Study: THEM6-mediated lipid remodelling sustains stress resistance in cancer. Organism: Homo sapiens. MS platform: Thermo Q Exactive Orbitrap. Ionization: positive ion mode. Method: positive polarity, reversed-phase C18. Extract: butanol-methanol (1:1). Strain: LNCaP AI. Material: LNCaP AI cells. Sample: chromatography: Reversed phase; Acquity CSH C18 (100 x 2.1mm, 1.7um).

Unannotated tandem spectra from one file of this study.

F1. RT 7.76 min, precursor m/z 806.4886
58.9679 → 3; 81.9068 → 3; 184.0735 → 100; 193.9092 → 4; 374.2953 → 4; 719.4607 → 93; 806.4896 → 7

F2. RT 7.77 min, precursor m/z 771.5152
184.0735 → 100; 185.0771 → 15; 195.0031 → 95; 577.5196 → 14; 599.4988 → 7; 771.5135 → 7

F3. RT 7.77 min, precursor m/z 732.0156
184.0734 → 100

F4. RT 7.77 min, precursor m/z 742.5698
184.0733 → 100

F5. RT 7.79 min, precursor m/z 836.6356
88.1122 → 100; 577.5155 → 8

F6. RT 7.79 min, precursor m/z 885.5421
62.0540 → 5; 261.0508 → 7; 283.0195 → 100; 302.0438 → 7; 318.1713 → 7; 491.1981 → 7; 603.5252 → 9

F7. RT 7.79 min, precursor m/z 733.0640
184.0734 → 100; 185.0769 → 4

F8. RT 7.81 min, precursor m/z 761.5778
184.0735 → 100; 185.0770 → 36; 186.0779 → 21; 577.5192 → 37; 761.5764 → 5

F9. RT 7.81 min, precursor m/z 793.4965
131.8519 → 3; 184.0734 → 100; 185.0764 → 12; 198.9745 → 39; 588.9345 → 3; 793.4957 → 60

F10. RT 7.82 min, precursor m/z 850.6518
59.0613 → 7; 102.1278 → 100; 260.7323 → 9; 274.2477 → 9; 577.5176 → 35; 661.9853 → 8

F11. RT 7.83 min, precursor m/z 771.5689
184.0734 → 34; 185.0773 → 5; 195.0031 → 100; 577.5189 → 12; 599.5029 → 6

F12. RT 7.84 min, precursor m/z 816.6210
184.0734 → 100; 758.5634 → 9

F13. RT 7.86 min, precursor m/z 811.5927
184.0735 → 100; 185.0771 → 31; 186.0780 → 22; 207.9986 → 12; 341.3062 → 14; 627.5358 → 19

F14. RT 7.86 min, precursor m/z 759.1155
184.0734 → 100; 185.0769 → 4

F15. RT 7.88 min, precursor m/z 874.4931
86.0965 → 13; 97.0276 → 7; 146.9822 → 44; 173.0174 → 7; 189.1940 → 9; 443.1306 → 9; 455.1417 → 9; 571.4684 → 60; 695.4665 → 60; 754.5342 → 100

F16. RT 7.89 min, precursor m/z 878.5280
122.9888 → 20; 146.9826 → 34; 464.1205 → 19; 597.4859 → 28; 605.4205 → 22; 721.4803 → 24; 722.0717 → 20; 780.5432 → 100

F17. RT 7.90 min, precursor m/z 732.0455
184.0733 → 100

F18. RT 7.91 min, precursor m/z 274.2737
58.9189 → 1; 91.3748 → 6; 109.8090 → 1; 112.1581 → 1; 256.2640 → 2; 274.2742 → 100

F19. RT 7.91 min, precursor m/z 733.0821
184.0733 → 100; 185.0768 → 5

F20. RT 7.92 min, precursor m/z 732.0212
184.0734 → 100

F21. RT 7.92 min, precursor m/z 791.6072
184.0735 → 100; 185.0769 → 14; 650.5234 → 37; 733.5551 → 5

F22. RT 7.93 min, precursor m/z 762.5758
95.0856 → 6; 97.1012 → 5; 121.1012 → 5; 184.0734 → 14; 185.0772 → 6; 186.0780 → 6; 219.2114 → 4; 341.3044 → 17; 577.5191 → 100; 578.5249 → 4

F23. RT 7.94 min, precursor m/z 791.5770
184.0735 → 100; 185.0770 → 11; 650.5223 → 19; 733.5540 → 3

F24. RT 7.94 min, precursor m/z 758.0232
184.0734 → 100

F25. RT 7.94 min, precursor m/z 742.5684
91.3676 → 4; 184.0734 → 100; 601.5125 → 11

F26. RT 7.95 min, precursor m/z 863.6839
69.9357 → 6; 86.0675 → 7; 141.0423 → 8; 184.0735 → 100; 213.0533 → 9; 219.8725 → 9; 341.3052 → 11; 373.6590 → 8; 603.5338 → 36; 705.6015 → 10

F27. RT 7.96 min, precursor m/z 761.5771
184.0734 → 100; 185.0769 → 38; 186.0779 → 25; 187.0812 → 3; 577.5187 → 7; 761.5836 → 4

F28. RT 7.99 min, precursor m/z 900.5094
86.0962 → 11; 146.9819 → 46; 151.0740 → 5; 367.9718 → 6; 575.5052 → 10; 597.4890 → 84; 721.4799 → 58; 780.5487 → 100

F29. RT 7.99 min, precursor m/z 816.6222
184.0733 → 100; 758.5623 → 7

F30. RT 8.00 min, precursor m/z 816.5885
184.0734 → 100; 758.5666 → 4
